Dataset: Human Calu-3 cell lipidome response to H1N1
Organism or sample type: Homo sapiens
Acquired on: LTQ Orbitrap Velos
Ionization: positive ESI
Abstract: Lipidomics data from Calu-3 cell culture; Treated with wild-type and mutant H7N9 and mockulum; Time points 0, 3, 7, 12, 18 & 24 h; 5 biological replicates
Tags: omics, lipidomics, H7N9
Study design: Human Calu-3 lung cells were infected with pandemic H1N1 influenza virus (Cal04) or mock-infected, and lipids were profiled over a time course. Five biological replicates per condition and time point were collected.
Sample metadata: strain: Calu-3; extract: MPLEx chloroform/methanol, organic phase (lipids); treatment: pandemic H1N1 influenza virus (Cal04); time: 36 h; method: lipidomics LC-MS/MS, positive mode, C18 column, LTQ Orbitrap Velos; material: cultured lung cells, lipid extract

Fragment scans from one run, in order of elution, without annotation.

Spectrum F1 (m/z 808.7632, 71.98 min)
strong (>30%): 738.6880 783.6769 227.1266 338.8934 625.4471 713.4215 799.5312 679.8198
medium (5-30%): 554.2675 748.6545 649.7055 301.0373 620.9108 704.0251 725.3995 526.0608 587.4715 663.6198 575.7660 271.9572 782.7371 558.9316 274.0950 408.3799

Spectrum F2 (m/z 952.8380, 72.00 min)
strong (>30%): 935.2754 671.5826 697.5321 918.3895 518.6851 819.6571 575.6378 625.5389 630.7172 629.8512 585.3633
medium (5-30%): 861.3024 836.0265 546.6216 606.0402 927.8380 549.5270 912.5587 361.7660 264.2137 429.2647 637.5549 395.8434 483.5168 316.0055 492.5438 252.9682 550.6208 748.5675

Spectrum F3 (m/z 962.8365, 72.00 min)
strong (>30%): 311.2903
medium (5-30%): 100.1110 652.5255 680.5562 265.2483 651.5109 917.8925 657.5748 251.7384 679.5605
weak (<5%): 464.7229 511.9671 544.3455 366.7088 406.1533

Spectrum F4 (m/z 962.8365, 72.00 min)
strong (>30%): 679.7445 651.6096 680.7969 681.7784 623.5644
medium (5-30%): 653.6998 705.7111 682.7651 652.6411 677.7134 625.6794 945.9447 597.6827 654.7232 707.8997 678.6411 617.8033 599.5488 655.7379 598.6818 624.9420 656.7286 707.0103 708.7446 627.6237 628.6696 357.3741
weak (<5%): 311.3825 595.4834 658.6230 657.6287 351.2835

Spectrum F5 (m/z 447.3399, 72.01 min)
strong (>30%): 289.0414 141.0483 307.1072
medium (5-30%): 331.0880 429.2831 373.2829 359.2151 439.0458 432.1094 393.3284 387.2882 303.2764
weak (<5%): 419.4522 287.9321 85.0416 385.9728 99.1364 239.8754

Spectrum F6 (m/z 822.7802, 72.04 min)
strong (>30%): 523.5432 790.9246 764.6497 804.3048 413.2764 487.5738 715.1917 805.0764
medium (5-30%): 562.8579 278.8684 634.8481

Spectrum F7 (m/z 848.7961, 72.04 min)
strong (>30%): 575.5506 790.9353 576.2104 830.3115
medium (5-30%): 664.6308 821.6504 701.1392 579.4555 582.9789 823.9404 480.3339 462.4571 681.6531 757.6567 209.8859 628.7513

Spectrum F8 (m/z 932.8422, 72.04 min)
strong (>30%): 633.5632 632.5583 631.5496 95.0842 109.0996 607.5475 605.5339 606.5443 630.5446 604.5272
medium (5-30%): 97.0999 121.0996 635.5802 135.1149 123.1150 634.5776 603.5223 96.0877 659.5784 266.2521 149.1299 265.2493 184.0705 110.1033 608.5593 107.0841 339.2844 658.5743 122.1027 111.1153 577.5021 576.4967 579.5202 629.5361 93.0682 342.3043

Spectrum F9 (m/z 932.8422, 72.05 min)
strong (>30%): 915.8916 631.6411 633.6115 632.6506 606.6206 607.5964 630.6102 605.6129
medium (5-30%): 604.5934 659.7230 897.8965 635.6514 603.5918 634.6461 658.7245 602.7028 577.6295 629.6102 608.6794 661.6442 579.6177 578.6149 576.3785 915.1982 609.6609 660.6990
weak (<5%): 601.7315 581.6870 549.5941 687.7064 657.6830 341.3296 340.3496

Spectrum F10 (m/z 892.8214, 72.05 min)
strong (>30%): 592.5286 620.5598 594.5448 606.5438 591.5253 311.2321 95.0843 593.5410 109.0996 580.5297 619.5566 605.5420
medium (5-30%): 97.0999 578.5131 566.5137 123.1152 579.5251 111.1152 293.2222 265.2475 137.1306 239.2331 577.5074 121.0994 149.1302 135.1148 565.4960 96.0875 267.2651 151.1467 648.5917 634.5717 213.1612 341.2992 227.1760 110.1031

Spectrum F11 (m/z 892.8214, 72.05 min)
strong (>30%): 565.5621 311.2477
medium (5-30%): 637.5035 875.7909 594.7147 606.6702 876.7887 579.6523 620.7216 651.6118 609.6237 566.6806 605.6678 592.6334 619.8787 563.6929 623.5221 293.2502
weak (<5%): 625.5641 367.2860 626.7490 595.6516 835.8143 213.1526 580.6216 593.6406 536.6388 535.8721 555.5504 591.6367 610.5819 341.3018 653.6533 823.8634 493.5870 615.6569

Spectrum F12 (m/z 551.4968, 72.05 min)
strong (>30%): 95.0843 109.0997
medium (5-30%): 97.0999 123.1151 137.1308 551.4937 439.1938 239.2329 111.1153
weak (<5%): 298.3418 221.2240 151.1459 96.0869 383.1362 495.2498 290.7422 213.7902 288.7656 338.3636 228.0530 384.0454

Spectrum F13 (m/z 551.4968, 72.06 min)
strong (>30%): 239.1552
medium (5-30%): 221.2459 495.3619 137.1450 295.3264 151.0628 123.1634 267.2657 238.1923 211.2031
weak (<5%): 165.1171

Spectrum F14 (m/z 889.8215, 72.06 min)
strong (>30%): 184.0701 95.0844
medium (5-30%): 693.3728 204.2565 233.2032 861.6597 483.1821 300.3101 291.6905 504.0117 518.3653 451.8573 728.4210 616.5488 522.9227 817.4419 571.4858 322.8566

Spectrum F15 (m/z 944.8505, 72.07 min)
strong (>30%): 645.5726 617.5419 631.5568
medium (5-30%): 603.5256 95.0843 265.2489 109.0998 97.1000 135.1150 121.0995 659.5879 123.1152 671.5873 589.5110 577.5104 111.1154 149.1304 293.2797 279.2640 591.5240 137.1306
weak (<5%): 247.2389 339.2846 307.2946 107.0842 673.6009 563.4948 643.5563 163.1458 93.0686 657.5712 151.1459 605.5432 165.1614 575.4883 619.5541

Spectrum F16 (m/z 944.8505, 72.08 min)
strong (>30%): 645.6222 617.6041 927.8804 631.5415
medium (5-30%): 603.5549 633.6400 659.6743 643.6734 662.6080 577.5062 661.7107 589.6163 611.6239 671.7134 673.7404 647.5148 635.7850 575.7394 605.6187 619.4406 663.6704 614.7558
weak (<5%): 563.5461 657.6812 601.6803 634.6509 703.9072 591.6821

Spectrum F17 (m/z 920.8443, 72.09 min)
strong (>30%): 621.5645 311.2325 620.5599 607.5494 619.5491 95.0844 606.5449 646.5748 109.0999 647.5768 97.0998 592.5241 312.2338 593.5330 618.5418 605.5315 184.0704 578.5126
medium (5-30%): 121.0996 123.1152 633.5677 579.5159 135.1151 266.2502 293.2223 265.2481 111.1155 110.1029 591.5165 563.5047 564.4841 137.1308 96.0872 247.2397 294.2259 617.5352

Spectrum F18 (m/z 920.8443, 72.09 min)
strong (>30%): 591.5812 592.6757 639.6193 313.2800 651.5507 620.6964 611.7333 681.6013 679.7113
medium (5-30%): 621.5782 593.6414 653.6694 904.0031 665.6329 606.6036 637.8772 577.6038 589.5878 620.0468 563.7074 583.6073 371.3971 638.4911 645.6108 255.3060 617.5215 549.7035 634.6915 661.7205 578.6068 297.3131 643.7852 727.5789 311.2673 618.5574 631.6011

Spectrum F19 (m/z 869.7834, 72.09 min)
strong (>30%): 315.2636 203.1763
medium (5-30%): 869.7745 217.1918 297.2534 537.5154 184.0705 613.5461 95.0843 313.2692 371.2895 133.0992 189.1609 627.5242 109.0998 121.0995 287.2691 287.2328 231.2073 123.1152 119.0840
weak (<5%): 97.0998 135.1153 239.2331 147.1145 145.0991 553.4899 389.2993 131.0836 105.0684 161.1302 539.5142 629.5430 175.1455 173.1305 215.1761

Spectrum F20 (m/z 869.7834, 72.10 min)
strong (>30%): 537.5792 613.5802
medium (5-30%): 629.6055 627.5577 851.7977 315.2363 565.6764
weak (<5%): 297.2251 641.7087 371.2964 601.5709 587.6589 614.1974 599.5961 539.6313 553.5569 563.5622

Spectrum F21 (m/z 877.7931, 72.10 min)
strong (>30%): 578.5139 604.5281 577.5104
medium (5-30%): 603.5270 95.0842 265.2482 109.0997 121.0994 97.0996 877.7836 123.1150 239.2321 135.1146 576.4933 111.1155 266.2517 149.1301
weak (<5%): 137.1303 247.2380 575.4990 339.2835 606.5367 96.0875 580.5293 240.2375 107.0839 122.1015 494.4109 163.1474

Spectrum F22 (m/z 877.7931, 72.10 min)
strong (>30%): 860.7775 635.7383 603.3590 837.8427 595.8245 859.6324 550.6008 845.9054
medium (5-30%): 593.6217 842.3978 577.4535 561.5312 395.4259 590.4819 463.5564 858.9827 643.3295 257.2585 718.5356 430.8629 179.8835 841.3419 464.2039 578.6709 518.0374 823.3380

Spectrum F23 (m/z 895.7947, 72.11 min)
strong (>30%): 315.2636 313.2480 203.1765 95.0843 133.0992
medium (5-30%): 109.0998 217.1921 145.0991 297.2531 201.1608 121.0995 97.0999 135.1150 131.0838 119.0840 215.1759 105.0685 159.1146 147.1147 895.7975 189.1610 123.1152 173.1300 107.0841 171.1144 187.1450 93.0687 161.1301 185.1293 175.1455 91.0532 117.0682 653.5392 137.1303 199.1452 229.1923

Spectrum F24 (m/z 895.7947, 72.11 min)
strong (>30%): 563.5713 613.6498 565.6204 653.5972 655.6108 639.7046
medium (5-30%): 877.8644 611.6266 315.3091 313.2198 627.6135 371.2904 625.7099 537.5989 579.6863
weak (<5%): 369.2759 629.6713 591.8171 539.6285 567.6880 797.8330 641.6728 297.2975 573.5645 373.4034 577.6620 566.7342 617.6559 593.7382

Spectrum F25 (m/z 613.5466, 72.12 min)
strong (>30%): 297.2361 371.3352
medium (5-30%): 325.2618 373.3111 381.4309 315.1524 327.3327 269.1628 345.2589 281.2987 252.9926 577.5803 521.5245 231.1432 596.3731 353.2711 343.3239 255.1937 199.1699 270.1335 335.2657 211.1167 190.0241 587.3235 295.3488 363.2294
weak (<5%): 135.0695 287.1254 173.2200 595.5933 339.2451 215.2554 177.1345 355.2645 337.2478 243.1729

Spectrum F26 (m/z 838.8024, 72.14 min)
strong (>30%): 821.7795 565.5945 583.5781 820.8357 551.5168
medium (5-30%): 564.5718 552.5258 557.4693 563.5109 539.6050 779.7312 537.4889 791.5441 726.5824 279.2648 561.5500 599.4625 579.7603 585.7125 778.8118 567.6956 538.6886 554.0471 593.5331 775.7390 796.4274 525.6443
weak (<5%): 724.9027 499.1864 313.2682 578.9661 668.2954 656.0427 768.8625 437.2508 754.2562

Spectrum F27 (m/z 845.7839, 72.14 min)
strong (>30%): 97.1000 184.0708 257.2441 111.1155 95.0844 109.0998
medium (5-30%): 135.1151 123.1154 149.1304 265.2497 125.1312 247.2383 577.5094 163.1458 845.7837 139.1096 121.0996 137.1308 563.5292 589.5501 167.1409 125.0944 153.1248 185.0744 107.0841 177.1611 97.0637 111.0792 191.1764
weak (<5%): 239.2346 209.1876 181.1563 165.1618 321.2759 151.1475 313.2702

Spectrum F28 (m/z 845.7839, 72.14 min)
strong (>30%): 589.6127 563.5553
medium (5-30%): 577.5552 321.2588
weak (<5%): 827.7529 603.6489 571.7080

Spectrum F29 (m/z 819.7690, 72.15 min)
strong (>30%): 257.2438 97.1000
medium (5-30%): 111.1154 184.0706 95.0844 551.4937 563.5301 109.0996 125.1309
weak (<5%): 103.0740 313.2660 239.2342 121.0993 123.1153 577.5087 137.1305

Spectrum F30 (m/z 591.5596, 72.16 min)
strong (>30%): 97.1000 95.0844 111.1154 109.0998
medium (5-30%): 98.1033 121.0995 135.1149 123.1153 112.1187 149.1303 93.0687 107.0842
weak (<5%): 125.1307 137.1307 96.0876 110.1030 265.2482 163.1456 151.1457 247.2396 136.1181 124.1184 97.0638 122.1035

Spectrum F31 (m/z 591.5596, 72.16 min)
strong (>30%): 308.2989 307.2777 290.2321 289.1989 309.2428
medium (5-30%): 265.1822 291.2549 135.0200 335.3799 281.2677 323.3132 137.0649 163.0527 253.2322 191.1225 149.0946 177.1090 279.1777 179.1428 324.2939 205.2065 123.1489 317.3672 247.2753 165.0957 151.1694 321.2550 517.5557 206.1860 219.2049 263.3120 248.1964 192.1808 141.1671 164.1336 233.1934

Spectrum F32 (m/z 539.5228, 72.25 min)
strong (>30%): 282.3356 281.3254 283.3266 226.2639 299.2839 264.2588
medium (5-30%): 123.1037 169.1844 225.2632 297.3055 263.2408 170.1872 240.2237 184.2021 405.4952 126.1033 113.1291 257.1996 314.3604 265.8115 138.0089 143.0129 115.0118 259.2248
weak (<5%): 137.1143 292.2635 253.3021 100.1241 110.9981 463.2967 109.0926

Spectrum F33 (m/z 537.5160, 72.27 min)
strong (>30%): 537.5154 95.0844
medium (5-30%): 239.2327 97.0999 109.1000 297.2760 123.1154 111.1153 113.1311 99.1159 221.2231 495.0662 404.2206 227.8139 94.9365 138.0121 97.9235 134.0946 384.4457 98.9333 227.1909

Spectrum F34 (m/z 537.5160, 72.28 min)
strong (>30%): 281.2355 225.2473
medium (5-30%): 297.2439 239.2235 169.1445 127.0936 141.0542 183.2375 99.1132
weak (<5%): 519.2033 165.1409 253.2979 521.0420 291.2167 125.1368 520.2002 170.2065 211.2055 504.1628 138.9391 283.2096

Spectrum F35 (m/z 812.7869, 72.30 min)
strong (>30%): 794.9354 752.5531 731.6307
medium (5-30%): 487.1615 455.2207 542.4994 768.5750 765.0483 474.3958 502.2318 488.1196 738.4927 627.5545 530.4093 697.0533 301.8765

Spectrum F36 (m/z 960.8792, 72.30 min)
strong (>30%): 95.0843 109.0997 121.0994 97.0999 135.1148 661.5920 111.1153 660.5916 123.1152
medium (5-30%): 96.0877 149.1301 632.5620 265.2496 110.1032 122.1028 107.0839 93.0688 633.5603 136.1189 266.2523 98.1032 124.1180 605.5289 247.2372 604.5273 578.5034 659.5944 150.1336 94.0721 248.2425 322.3192 293.2784 562.7543 380.7567 687.6049 111.0787

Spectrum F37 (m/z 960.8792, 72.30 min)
strong (>30%): 943.9742 660.6968 632.6517 538.5632 956.2388 565.6143 648.6110
medium (5-30%): 605.7986 537.6229 647.7672 631.9603 619.6288 662.7887 577.6761 635.6288 578.7150 649.6426 548.6045 676.7219 661.3872 685.6215 784.4065 239.0335 604.4554 655.6150 622.5319 593.9034 240.2475 344.1707 566.7802 387.3573 389.9348 702.3914
weak (<5%): 421.2261

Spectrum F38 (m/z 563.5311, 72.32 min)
strong (>30%): 97.1000 563.5308 111.1153 95.0843
medium (5-30%): 109.0997 135.1149 121.0993 265.2486 323.2906 123.1151 125.1307 137.1305 149.1308 297.2723 247.2388 99.1153 163.1458
weak (<5%): 107.0839 233.1928 494.0055 242.7929 467.3186 510.7215 332.7481 498.3931 429.1649 301.3600 164.1405 100.0595 217.7518 105.9933 472.1240 239.7835 446.7988 423.0478

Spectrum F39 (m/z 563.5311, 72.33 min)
strong (>30%): 307.3009 281.1835 289.3043 323.2341 225.1919
medium (5-30%): 263.3133 155.2010 265.2193 169.1573 191.1036 137.0799 123.0567 149.0227 247.2289 127.1514 219.1667 297.3503 141.0620 205.2197 165.1031 177.0931 121.1070 151.1367 179.1427 291.3618 193.1472
weak (<5%): 135.0623 321.1686 249.2477 163.2076 233.1574 282.1727 221.2585 113.1201 209.1576 197.1094

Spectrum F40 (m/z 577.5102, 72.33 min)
strong (>30%): 577.5099 95.0843 109.0997
medium (5-30%): 97.0999 265.2485 121.0995 135.1148 123.1151 239.2331 149.1303 111.1152 247.2381 137.1305 151.1458 107.0841
weak (<5%): 93.0686 163.1460 165.1612 221.2223 125.1313 99.0789 153.1254 111.0791 177.1616 179.1778 139.1098
